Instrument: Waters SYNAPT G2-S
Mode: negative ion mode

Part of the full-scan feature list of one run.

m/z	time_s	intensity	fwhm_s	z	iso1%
183.041	515	3.4e2	24	-	-
230.129	515	3.4e2	24	-	-
166.955	515	3.2e2	24	-	-
216.077	515	3.0e2	24	-	-
244.000	515	3.0e2	64	-	-
165.060	515	2.8e2	50	-	-
226.834	515	2.7e2	24	-	-
257.075	515	2.6e2	24	-	-
385.229	515	2.5e2	67	-	-
383.388	515	2.4e2	24	-	-
304.949	515	2.4e2	21	-	-
131.039	515	2.2e2	24	-	-
497.372	515	2.2e2	18	-	-
461.197	515	2.2e2	24	-	-
315.215	515	2.1e2	21	-	-
115.014	515	2.1e2	12	-	-
269.172	515	2.0e2	24	-	-
463.349	515	1.8e2	15	-	-
225.181	515	1.7e2	21	-	-
371.278	515	1.7e2	24	-	-
1017.695	515	1.6e2	18	-	-
485.386	515	1.5e2	24	-	-
201.069	518	4.3e2	24	-	-
181.003	518	3.8e2	24	-	-
381.267	518	3.4e2	21	-	-
351.256	518	3.2e2	24	-	-
291.194	518	3.2e2	24	-	-
1031.618	518	2.6e2	18	-	-
102.981	518	2.0e2	21	-	-
293.020	518	1.8e2	24	-	-
477.360	518	1.7e2	12	-	-
365.192	518	1.7e2	21	-	-
290.174	518	1.6e2	21	-	-
397.368	518	1.5e2	24	-	-
817.550	518	1.4e2	18	-	-
243.229	521	1.7e2	23	-	-
267.191	525	2.5e2	26	-	-
791.580	528	4.5e2	24	1	55
138.056	528	4.3e2	32	-	-
379.330	528	4.2e2	24	-	-
962.750	528	3.8e2	24	-	-
382.240	528	3.2e2	53	-	-
367.290	528	3.2e2	24	-	-
279.285	528	3.2e2	24	-	-
806.505	528	2.6e2	21	-	-
585.441	528	2.5e2	24	-	-
335.246	528	2.5e2	24	-	-
285.260	528	2.5e2	24	-	-
196.106	528	2.4e2	24	-	-
287.276	528	2.1e2	24	-	-
295.191	528	2.0e2	29	-	-
453.461	528	2.0e2	21	-	-
1031.682	528	1.9e2	24	-	-
666.138	528	1.8e2	24	-	-
286.198	528	1.8e2	24	-	-
174.043	531	4.0e2	24	-	-
790.630	531	3.8e2	12	-	-
741.582	531	3.8e2	24	-	-
136.007	531	3.5e2	24	-	-
171.987	531	3.4e2	29	-	-
246.032	531	3.3e2	21	-	-
327.183	531	3.3e2	24	-	-
328.242	531	3.1e2	18	-	-
231.033	531	2.8e2	24	-	-
267.210	531	2.7e2	21	-	-
1017.761	531	2.6e2	24	-	-
363.281	531	2.6e2	24	-	-
571.424	531	2.6e2	24	-	-
357.220	531	2.5e2	21	-	-
599.458	531	2.5e2	15	-	-
291.213	531	2.4e2	24	-	-
187.083	531	2.4e2	24	-	-
942.743	531	2.3e2	21	-	-
343.270	531	2.2e2	24	-	-
263.216	531	2.2e2	21	-	-
315.309	531	2.1e2	18	-	-
257.091	531	2.0e2	24	-	-
223.180	531	2.0e2	24	-	-
212.956	531	2.0e2	24	-	-
186.004	531	1.9e2	15	-	-
295.235	531	1.7e2	15	-	-
510.382	531	1.6e2	24	-	-
137.071	534	4.3e2	24	-	-
205.015	534	4.2e2	24	-	-
207.183	534	4.2e2	24	-	-
950.773	534	3.3e2	24	-	-
183.053	534	2.8e2	24	-	-
165.069	534	2.7e2	24	-	-
361.225	534	2.6e2	24	-	-
128.070	534	2.5e2	24	-	-
147.023	534	2.4e2	15	-	-
275.033	534	2.3e2	24	-	-
236.957	534	2.3e2	24	-	-
317.003	534	2.2e2	24	-	-
349.012	534	2.1e2	18	-	-
229.137	534	2.1e2	24	-	-
201.156	534	2.1e2	29	-	-
249.200	534	2.1e2	21	-	-
281.228	534	2.0e2	24	-	-
161.052	534	1.9e2	24	-	-
